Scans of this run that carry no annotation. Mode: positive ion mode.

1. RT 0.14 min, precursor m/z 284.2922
[129.088, 2], [153.104, 2], [155.031, 2], [157.024, 3], [187.116, 3], [193.223, 2], [200.056, 2], [204.977, 2], [222.914, 2], [224.167, 2], [228.223, 3], [243.042, 3], [248.303, 4], [249.235, 13], [253.248, 2], [267.255, 32], [268.180, 2], [284.295, 100]

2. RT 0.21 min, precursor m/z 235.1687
[56.901, 11], [95.025, 12], [125.111, 18], [132.899, 15], [134.950, 9], [135.897, 12], [147.134, 14], [172.886, 10], [177.952, 10], [179.010, 100], [189.169, 11], [191.198, 10], [193.907, 15], [205.831, 9], [207.050, 19], [215.758, 9], [217.193, 75], [217.988, 9]

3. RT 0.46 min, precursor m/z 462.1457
[128.957, 4], [147.006, 4], [205.206, 4], [303.258, 10], [306.916, 4], [308.153, 5], [324.163, 6], [342.108, 4], [376.966, 5], [399.350, 12], [403.014, 10], [412.269, 4], [427.278, 5], [437.168, 4], [445.177, 100], [447.056, 4], [453.279, 6], [462.149, 4]

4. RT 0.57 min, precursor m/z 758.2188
[265.092, 5], [281.101, 74], [299.070, 17], [355.146, 20], [414.964, 16], [429.052, 57], [473.331, 7], [483.525, 9], [502.314, 7], [503.139, 100], [556.397, 12], [584.485, 6], [629.829, 11], [637.198, 5], [714.835, 7], [740.768, 11], [741.456, 8], [750.097, 5]

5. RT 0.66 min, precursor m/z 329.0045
[99.019, 4], [175.021, 17], [177.002, 3], [187.059, 10], [197.137, 4], [209.089, 6], [229.207, 3], [244.951, 7], [251.028, 85], [253.088, 100], [255.061, 4], [267.883, 3], [269.179, 8], [285.128, 8], [286.037, 4], [287.155, 4], [311.236, 22], [312.262, 4]

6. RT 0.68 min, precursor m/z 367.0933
[177.048, 10], [185.099, 6], [206.933, 7], [242.017, 11], [276.823, 8], [279.102, 13], [283.191, 16], [306.987, 11], [307.821, 10], [309.059, 100], [321.862, 9], [324.111, 9], [325.263, 13], [334.197, 10], [340.145, 55], [340.990, 9], [347.194, 8], [349.187, 57]

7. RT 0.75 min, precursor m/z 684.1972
[221.053, 4], [325.288, 4], [341.053, 16], [343.058, 4], [355.116, 14], [368.847, 3], [381.197, 4], [429.137, 100], [445.314, 5], [544.093, 3], [547.560, 4], [564.197, 4], [594.553, 3], [599.928, 9], [653.168, 3], [666.177, 5], [667.083, 6], [676.199, 15]

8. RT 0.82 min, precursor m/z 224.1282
[60.093, 9], [80.039, 20], [98.045, 21], [112.146, 14], [136.019, 16], [150.045, 12], [164.116, 15], [165.102, 90], [166.163, 32], [177.994, 16], [178.965, 13], [180.888, 28], [182.087, 24], [196.186, 53], [206.195, 79], [207.144, 100], [209.049, 24]

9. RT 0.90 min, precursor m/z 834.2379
[221.853, 11], [268.135, 19], [283.134, 17], [283.766, 8], [355.109, 61], [356.222, 23], [357.144, 28], [371.230, 9], [429.306, 11], [430.275, 13], [430.905, 10], [447.181, 11], [504.446, 8], [634.301, 9], [649.737, 12], [747.621, 100], [779.780, 11], [817.099, 14]

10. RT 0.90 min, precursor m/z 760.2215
[281.104, 63], [282.291, 33], [283.112, 18], [299.281, 30], [301.117, 19], [343.057, 19], [357.161, 33], [373.185, 16], [429.150, 42], [430.230, 35], [431.217, 30], [503.258, 100], [504.268, 34], [505.190, 71], [572.485, 23], [671.649, 16], [697.541, 20], [741.911, 20]

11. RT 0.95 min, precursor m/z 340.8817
[97.065, 10], [111.037, 5], [139.084, 16], [164.925, 21], [175.188, 8], [179.164, 37], [207.026, 10], [208.936, 13], [225.273, 23], [252.238, 6], [253.188, 16], [259.097, 10], [269.211, 24], [280.916, 14], [285.210, 13], [322.909, 100], [324.012, 46], [325.070, 18]

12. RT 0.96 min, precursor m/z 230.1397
[127.992, 26], [140.012, 13], [142.044, 5], [144.079, 6], [155.966, 9], [168.111, 15], [170.160, 54], [173.102, 15], [174.090, 31], [186.098, 14], [188.027, 5], [188.875, 13], [195.192, 14], [198.064, 13], [213.161, 100], [214.095, 7]

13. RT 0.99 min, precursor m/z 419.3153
[114.970, 17], [127.113, 59], [149.114, 46], [275.195, 72], [290.279, 22], [293.270, 24], [297.218, 23], [301.017, 16], [334.042, 53], [334.971, 30], [350.187, 22], [356.821, 17], [361.235, 23], [375.033, 58], [376.839, 17], [401.004, 100], [401.805, 53], [402.806, 25]

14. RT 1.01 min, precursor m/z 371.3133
[97.079, 9], [99.121, 5], [109.086, 5], [147.005, 12], [153.105, 5], [173.126, 6], [241.122, 20], [247.168, 6], [259.214, 41], [268.323, 7], [288.989, 11], [313.198, 8], [327.296, 8], [329.319, 7], [330.173, 5], [353.365, 25], [355.194, 100], [356.194, 26]

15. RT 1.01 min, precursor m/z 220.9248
[99.115, 9], [111.103, 8], [113.089, 12], [141.041, 11], [162.203, 8], [163.128, 37], [164.950, 6], [167.016, 8], [174.129, 17], [177.082, 18], [179.958, 15], [185.203, 11], [203.145, 100], [204.259, 22]

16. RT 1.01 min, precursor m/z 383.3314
[164.174, 9], [171.183, 9], [201.150, 25], [203.179, 8], [213.212, 12], [221.142, 14], [267.170, 8], [281.111, 18], [285.109, 25], [293.283, 13], [301.050, 13], [322.898, 47], [327.070, 23], [338.088, 24], [339.090, 8], [355.270, 8], [356.150, 8], [365.152, 100]

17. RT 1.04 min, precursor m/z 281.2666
[97.136, 3], [109.137, 3], [114.078, 3], [125.092, 3], [135.076, 3], [137.179, 4], [139.078, 3], [142.131, 5], [149.129, 3], [151.078, 3], [170.115, 4], [183.899, 3], [212.192, 3], [246.299, 11], [247.267, 56], [263.231, 7], [264.302, 14], [265.266, 100]

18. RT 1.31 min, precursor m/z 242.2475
[82.009, 8], [99.090, 8], [136.978, 12], [144.951, 8], [156.915, 10], [169.106, 7], [170.077, 15], [178.230, 16], [185.153, 7], [186.070, 14], [189.199, 12], [197.953, 32], [200.076, 35], [201.186, 43], [207.166, 10], [215.090, 18], [224.104, 83], [225.127, 100]

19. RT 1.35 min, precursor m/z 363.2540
[129.023, 5], [142.982, 7], [149.049, 8], [152.088, 13], [164.935, 6], [247.146, 31], [265.209, 15], [269.227, 8], [278.027, 7], [280.890, 3], [300.977, 11], [302.993, 22], [318.986, 4], [327.315, 6], [328.285, 6], [344.992, 100], [346.295, 52]

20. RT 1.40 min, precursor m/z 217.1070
[94.952, 7], [111.145, 8], [119.034, 5], [128.980, 10], [130.142, 14], [138.980, 5], [155.099, 98], [156.147, 4], [157.068, 7], [157.826, 11], [161.124, 6], [173.037, 65], [174.216, 3], [175.183, 5], [177.131, 6], [199.059, 100]

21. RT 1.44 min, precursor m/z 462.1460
[259.297, 3], [289.363, 4], [290.255, 5], [323.271, 4], [342.304, 6], [367.324, 3], [369.373, 4], [399.372, 5], [402.738, 16], [404.319, 3], [419.029, 3], [419.769, 5], [422.074, 3], [427.214, 3], [436.832, 5], [443.972, 15], [445.196, 100], [446.067, 6]

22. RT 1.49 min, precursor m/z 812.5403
[208.108, 8], [341.364, 4], [374.266, 2], [605.817, 10], [606.722, 4], [627.640, 100], [628.772, 3], [702.889, 2], [714.701, 9], [725.638, 5], [726.702, 14], [732.802, 2], [769.915, 4], [782.289, 6], [794.290, 12], [794.892, 8]

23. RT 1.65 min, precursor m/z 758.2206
[221.102, 6], [281.078, 54], [295.210, 7], [299.079, 32], [341.102, 11], [355.136, 35], [415.243, 23], [429.185, 100], [445.103, 11], [447.263, 9], [501.303, 6], [502.100, 10], [503.218, 96], [645.567, 7], [673.352, 7], [713.922, 12], [714.669, 7], [740.367, 29]

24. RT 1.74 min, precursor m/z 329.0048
[98.923, 2], [137.025, 3], [174.949, 13], [176.956, 6], [181.206, 3], [184.918, 4], [245.034, 2], [251.056, 52], [253.010, 100], [255.129, 4], [266.184, 4], [269.021, 4], [284.300, 4], [285.089, 3], [311.228, 10]

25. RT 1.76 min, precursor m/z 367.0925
[122.962, 9], [153.118, 13], [165.194, 12], [168.102, 7], [225.011, 7], [233.080, 13], [269.337, 13], [306.983, 8], [309.131, 100], [321.297, 12], [322.331, 9], [323.072, 11], [331.395, 21], [340.016, 50], [340.862, 7], [345.948, 7], [349.117, 59], [350.011, 24]

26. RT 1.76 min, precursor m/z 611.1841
[221.026, 6], [239.054, 5], [355.154, 72], [356.071, 100], [357.104, 12], [372.242, 5], [447.013, 4], [469.902, 3], [528.817, 4], [548.025, 9], [548.942, 20], [566.807, 5], [567.778, 8], [568.800, 8], [578.285, 11], [593.182, 10], [594.128, 14], [595.380, 4]

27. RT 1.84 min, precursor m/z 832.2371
[239.057, 2], [250.948, 2], [264.931, 10], [267.084, 3], [281.089, 11], [285.076, 5], [298.886, 3], [355.101, 100], [373.259, 4], [429.164, 10], [503.430, 2], [704.577, 3], [745.744, 9], [765.427, 4], [774.680, 4], [788.766, 8], [813.907, 5], [815.317, 4]

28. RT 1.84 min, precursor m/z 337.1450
[179.986, 18], [249.128, 14], [279.192, 100], [281.249, 15], [293.740, 22], [295.052, 13], [321.043, 57]

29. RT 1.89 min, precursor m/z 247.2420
[67.009, 10], [108.017, 15], [109.072, 33], [112.970, 11], [121.011, 44], [123.027, 23], [124.019, 84], [135.113, 65], [139.041, 17], [149.030, 100], [163.087, 60], [166.093, 23], [177.058, 65], [192.152, 19], [205.100, 48], [205.867, 10], [206.960, 17], [229.198, 87]

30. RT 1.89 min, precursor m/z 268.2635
[86.087, 4], [109.075, 4], [111.072, 4], [114.015, 4], [137.155, 5], [149.131, 5], [167.105, 6], [186.135, 6], [186.957, 7], [207.969, 6], [209.115, 3], [211.150, 4], [212.229, 10], [225.254, 4], [233.173, 27], [250.258, 14], [251.168, 100], [252.213, 10]

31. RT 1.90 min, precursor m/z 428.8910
[129.009, 7], [208.992, 10], [269.195, 7], [270.199, 18], [288.322, 7], [310.758, 4], [318.933, 100], [325.050, 4], [341.039, 98], [344.817, 6], [346.921, 5], [359.116, 15], [369.038, 10], [371.208, 8], [383.376, 5], [384.236, 9], [393.254, 5], [411.078, 6]

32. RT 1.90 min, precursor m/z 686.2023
[267.049, 8], [281.109, 10], [342.000, 12], [343.007, 17], [355.064, 28], [356.123, 15], [357.014, 17], [411.149, 12], [428.119, 17], [429.199, 100], [430.065, 14], [431.084, 88], [432.093, 10], [443.504, 6], [599.358, 15], [626.217, 7], [667.621, 7], [668.800, 51]

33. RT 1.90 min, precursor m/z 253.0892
[111.137, 4], [123.043, 7], [137.040, 5], [141.098, 4], [147.151, 6], [157.167, 6], [175.051, 6], [177.031, 5], [192.900, 12], [195.084, 17], [197.049, 9], [207.124, 7], [208.868, 10], [211.046, 25], [217.180, 12], [225.188, 5], [235.114, 100], [237.117, 5]

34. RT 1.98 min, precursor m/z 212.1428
[88.070, 27], [114.066, 7], [134.004, 7], [137.066, 15], [147.972, 6], [151.953, 6], [154.018, 7], [159.083, 13], [170.075, 8], [184.165, 5], [194.176, 83], [195.231, 100]

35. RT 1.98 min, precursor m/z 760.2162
[265.015, 13], [281.080, 81], [282.198, 39], [283.085, 14], [301.125, 18], [346.968, 21], [355.256, 30], [358.212, 12], [416.154, 24], [417.261, 18], [429.111, 24], [430.258, 16], [431.184, 80], [503.308, 46], [504.013, 23], [505.174, 100], [729.196, 35], [743.292, 59]

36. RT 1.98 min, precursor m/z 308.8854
[109.086, 19], [117.126, 12], [139.114, 15], [164.982, 21], [175.130, 29], [194.167, 23], [197.026, 12], [224.892, 9], [245.168, 17], [247.085, 10], [251.168, 41], [265.047, 46], [267.031, 11], [271.957, 15], [273.224, 18], [290.279, 18], [291.194, 100], [292.202, 17]

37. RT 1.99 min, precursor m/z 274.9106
[107.060, 10], [151.126, 18], [159.127, 9], [189.036, 19], [191.183, 11], [192.909, 28], [195.222, 6], [196.137, 23], [205.036, 8], [215.796, 27], [229.179, 38], [233.048, 22], [233.990, 21], [256.164, 14], [257.065, 100], [258.057, 28]

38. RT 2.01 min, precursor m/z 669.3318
[164.935, 7], [195.183, 16], [295.334, 18], [340.125, 58], [370.271, 43], [397.269, 22], [497.411, 8], [560.265, 29], [570.842, 15], [595.300, 15], [597.979, 38], [599.330, 17], [608.919, 18], [610.689, 9], [637.716, 70], [651.178, 100], [652.155, 52], [659.880, 55]

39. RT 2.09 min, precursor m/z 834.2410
[268.983, 10], [281.098, 11], [281.977, 8], [286.032, 8], [298.845, 11], [355.158, 100], [356.186, 19], [357.128, 63], [415.124, 12], [429.134, 8], [505.325, 25], [553.500, 9], [649.873, 18], [676.852, 11], [684.438, 8], [747.500, 64], [790.704, 11], [816.684, 10]

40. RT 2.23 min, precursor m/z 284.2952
[100.911, 1], [126.169, 2], [136.090, 1], [137.106, 2], [154.135, 1], [158.180, 1], [167.091, 1], [168.098, 1], [187.073, 1], [204.263, 1], [207.145, 1], [216.824, 1], [229.031, 1], [239.148, 1], [243.090, 3], [249.251, 15], [266.997, 36], [284.292, 100]

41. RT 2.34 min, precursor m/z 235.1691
[95.039, 5], [97.123, 5], [119.011, 5], [128.861, 12], [130.095, 6], [149.127, 6], [161.140, 13], [163.209, 6], [166.139, 5], [175.097, 4], [177.100, 15], [179.090, 54], [189.202, 9], [193.086, 3], [193.807, 14], [199.252, 6], [217.138, 100], [218.135, 17]

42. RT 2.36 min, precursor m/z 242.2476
[101.091, 2], [102.040, 4], [120.927, 2], [135.049, 5], [138.172, 5], [144.925, 3], [169.121, 14], [173.000, 4], [184.132, 8], [199.010, 5], [200.178, 6], [201.127, 11], [225.044, 100]

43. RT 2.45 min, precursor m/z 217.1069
[56.939, 3], [88.057, 3], [102.040, 2], [110.972, 3], [128.995, 6], [147.148, 2], [155.083, 48], [157.105, 12], [159.096, 5], [169.083, 2], [173.077, 93], [175.158, 12], [175.996, 9], [199.216, 100], [200.147, 8], [200.910, 8]

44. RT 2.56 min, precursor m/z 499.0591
[284.914, 27], [366.012, 22], [370.174, 33], [391.159, 18], [396.753, 39], [399.084, 28], [400.960, 100], [421.279, 15], [422.409, 27], [424.475, 14], [426.846, 25], [437.098, 39], [441.013, 20], [453.244, 47], [454.987, 22], [465.053, 38], [480.790, 72], [490.756, 33]

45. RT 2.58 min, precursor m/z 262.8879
[142.938, 43], [164.920, 100], [245.226, 3], [262.888, 20]

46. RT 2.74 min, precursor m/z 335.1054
[113.988, 3], [159.949, 100], [175.995, 43], [203.053, 4], [216.998, 56], [220.001, 6], [307.086, 3], [317.110, 17]

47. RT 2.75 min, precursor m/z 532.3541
[319.109, 4], [375.172, 100], [431.234, 84], [487.297, 31], [532.355, 5]

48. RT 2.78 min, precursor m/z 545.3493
[373.109, 8], [410.242, 20], [443.473, 9], [463.348, 7], [464.450, 9], [468.395, 8], [471.180, 7], [481.363, 11], [482.406, 26], [484.891, 19], [487.464, 9], [488.974, 7], [500.294, 26], [526.539, 12], [527.530, 100], [528.352, 21], [536.403, 26], [537.108, 37]

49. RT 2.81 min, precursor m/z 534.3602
[320.114, 3], [375.170, 18], [376.175, 75], [377.178, 87], [431.233, 4], [432.237, 46], [433.240, 100], [488.304, 7], [489.303, 43], [534.361, 10]

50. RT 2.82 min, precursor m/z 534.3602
[432.264, 9], [433.250, 17], [487.483, 3], [488.375, 29], [489.330, 100]

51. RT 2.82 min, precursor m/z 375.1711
[263.046, 45], [319.109, 100], [375.172, 58]

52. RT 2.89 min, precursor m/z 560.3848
[323.252, 3], [361.303, 4], [395.323, 4], [443.344, 4], [453.254, 4], [479.360, 7], [483.225, 4], [487.432, 11], [488.525, 3], [497.342, 50], [515.261, 100], [516.193, 3], [525.456, 8], [538.567, 3], [542.363, 24], [543.317, 92], [548.718, 3], [551.984, 21]

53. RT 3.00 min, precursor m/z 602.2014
[135.948, 9], [215.165, 5], [257.199, 5], [268.057, 100], [293.303, 4], [409.284, 7], [467.118, 5], [503.388, 5], [539.431, 13], [546.347, 4], [549.402, 4], [557.431, 13], [566.737, 4], [567.375, 48], [576.298, 5], [584.537, 25], [585.455, 60], [593.907, 9]

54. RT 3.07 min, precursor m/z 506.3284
[99.044, 2], [319.111, 3], [320.112, 12], [321.115, 12], [375.170, 14], [376.175, 66], [377.178, 100], [387.174, 3], [432.238, 8], [433.241, 31], [489.303, 4]

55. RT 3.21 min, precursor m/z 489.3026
[319.108, 4], [320.112, 14], [321.115, 14], [375.171, 9], [376.175, 62], [377.178, 100], [432.237, 5], [433.240, 20]

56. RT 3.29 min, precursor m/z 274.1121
[101.009, 3], [113.059, 4], [128.953, 57], [139.058, 16], [142.070, 28], [162.050, 3], [162.943, 3], [171.062, 5], [188.018, 2], [192.007, 5], [193.122, 4], [196.112, 9], [209.158, 3], [221.116, 6], [239.129, 4], [257.190, 3], [261.831, 3], [274.111, 100]

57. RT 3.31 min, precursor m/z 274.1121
[162.052, 4], [169.126, 5], [176.033, 3], [196.221, 3], [229.289, 3], [230.150, 3], [239.097, 26], [242.249, 2], [257.163, 100], [258.224, 8], [274.113, 60]

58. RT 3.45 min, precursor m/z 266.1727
[109.125, 17], [129.125, 8], [140.173, 8], [147.079, 7], [150.099, 17], [150.982, 21], [155.038, 32], [167.051, 13], [177.098, 10], [178.207, 12], [179.225, 22], [224.209, 20], [225.233, 7], [231.186, 9], [238.843, 11], [248.238, 100], [249.168, 92], [250.185, 9]

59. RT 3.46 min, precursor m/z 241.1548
[119.161, 1], [149.979, 1], [190.100, 1], [206.953, 1], [223.131, 1], [241.154, 100]

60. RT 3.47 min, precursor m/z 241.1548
[123.060, 9], [135.105, 14], [143.083, 8], [152.988, 6], [163.109, 10], [166.993, 4], [177.198, 9], [179.126, 12], [195.147, 24], [196.226, 52], [198.230, 6], [199.113, 4], [200.937, 4], [205.229, 22], [210.181, 11], [223.128, 100], [224.121, 28], [225.249, 5]

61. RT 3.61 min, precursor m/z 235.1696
[95.037, 7], [100.097, 3], [114.086, 3], [123.111, 6], [127.112, 5], [131.150, 8], [171.195, 4], [175.151, 34], [177.175, 7], [179.131, 77], [179.835, 4], [189.146, 26], [192.929, 10], [204.107, 15], [207.258, 7], [217.200, 100], [218.012, 15]

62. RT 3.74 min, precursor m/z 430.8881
[208.954, 8], [231.173, 3], [272.161, 2], [318.917, 42], [320.919, 100], [321.841, 3], [327.170, 9], [328.311, 4], [341.238, 4], [342.094, 4], [343.097, 7], [375.189, 91], [385.262, 5], [386.325, 4], [395.205, 5], [413.290, 11], [414.290, 10], [422.152, 6]

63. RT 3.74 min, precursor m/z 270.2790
[136.062, 100], [137.065, 34], [138.064, 10], [138.068, 11], [180.175, 2], [270.279, 39]

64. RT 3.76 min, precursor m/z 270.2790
[135.967, 75], [137.075, 20], [137.979, 23], [180.147, 6], [225.116, 3], [238.188, 5], [239.206, 3], [252.208, 17], [253.185, 100], [254.263, 3]

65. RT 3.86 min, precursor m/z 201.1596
[56.077, 2], [58.084, 7], [74.011, 100], [81.871, 2], [100.076, 5], [102.052, 13], [112.049, 3], [123.011, 18], [138.018, 67], [145.021, 7], [153.133, 5], [155.170, 2], [156.027, 59], [168.039, 33], [171.104, 20], [173.178, 12], [183.154, 17], [184.087, 25]

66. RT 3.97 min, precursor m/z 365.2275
[112.026, 60], [174.150, 100], [267.175, 54], [284.871, 45]

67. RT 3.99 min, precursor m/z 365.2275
[180.052, 9], [192.165, 18], [193.066, 11], [210.055, 12], [211.021, 28], [221.107, 13], [238.200, 24], [252.131, 62], [254.140, 21], [302.326, 20], [305.222, 11], [307.193, 27], [319.185, 13], [321.096, 30], [330.273, 30], [347.164, 95], [348.301, 100], [350.332, 19]

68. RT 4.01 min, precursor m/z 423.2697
[112.097, 16], [270.922, 13], [291.295, 15], [293.211, 34], [305.290, 14], [343.926, 13], [347.196, 15], [362.232, 17], [363.263, 15], [365.310, 33], [369.148, 12], [379.244, 24], [380.155, 26], [387.348, 30], [391.376, 12], [405.311, 100], [406.265, 67], [415.467, 19]

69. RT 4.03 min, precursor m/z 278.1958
[99.062, 8], [123.042, 13], [129.159, 31], [135.012, 7], [149.065, 12], [154.990, 7], [181.171, 15], [192.173, 35], [204.958, 7], [208.168, 7], [212.064, 14], [215.133, 100], [220.095, 34], [232.152, 7], [234.070, 15], [243.106, 16], [260.252, 46], [261.212, 68]

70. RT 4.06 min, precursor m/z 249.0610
[123.893, 2], [143.893, 2], [161.097, 5], [168.992, 2], [191.106, 2], [203.143, 3], [207.123, 4], [231.137, 3], [249.061, 100]

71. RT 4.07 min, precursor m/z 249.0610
[95.094, 7], [123.143, 6], [133.045, 16], [141.082, 8], [149.147, 8], [161.120, 8], [165.075, 8], [176.167, 30], [189.079, 20], [191.231, 7], [193.086, 6], [204.142, 8], [207.150, 11], [208.013, 7], [217.235, 8], [229.987, 7], [231.173, 100], [232.227, 17]

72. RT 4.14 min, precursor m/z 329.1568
[95.065, 3], [122.989, 13], [137.005, 29], [138.988, 4], [181.016, 18], [183.002, 25], [195.033, 18], [197.024, 60], [211.080, 5], [239.051, 5], [250.970, 14], [253.037, 26], [255.058, 100], [269.091, 18], [271.211, 5], [284.103, 3], [311.251, 13], [312.237, 10]

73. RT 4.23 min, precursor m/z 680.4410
[446.002, 3], [477.188, 3], [508.093, 3], [516.317, 4], [549.247, 6], [551.382, 3], [560.331, 3], [562.270, 3], [576.521, 4], [583.258, 3], [595.299, 3], [595.960, 4], [624.177, 3], [653.440, 2], [654.142, 4], [662.560, 23], [663.453, 100], [672.042, 3]

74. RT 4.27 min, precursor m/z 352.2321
[97.009, 46], [99.020, 11], [101.059, 26], [111.051, 15], [112.992, 65], [130.922, 18], [141.027, 11], [171.012, 11], [178.960, 9], [231.031, 9], [255.175, 20], [275.155, 21], [278.276, 18], [289.116, 93], [306.193, 20], [307.197, 9], [334.213, 100], [335.304, 10]

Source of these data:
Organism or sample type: Homo sapiens
Acquired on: LTQ Orbitrap Velos
Time: 3 hours
Method: lipidomics, positive mode
Treatment: MERS-CoV delta16 mutant infection
Material: Calu-3 2B4 cells
Project: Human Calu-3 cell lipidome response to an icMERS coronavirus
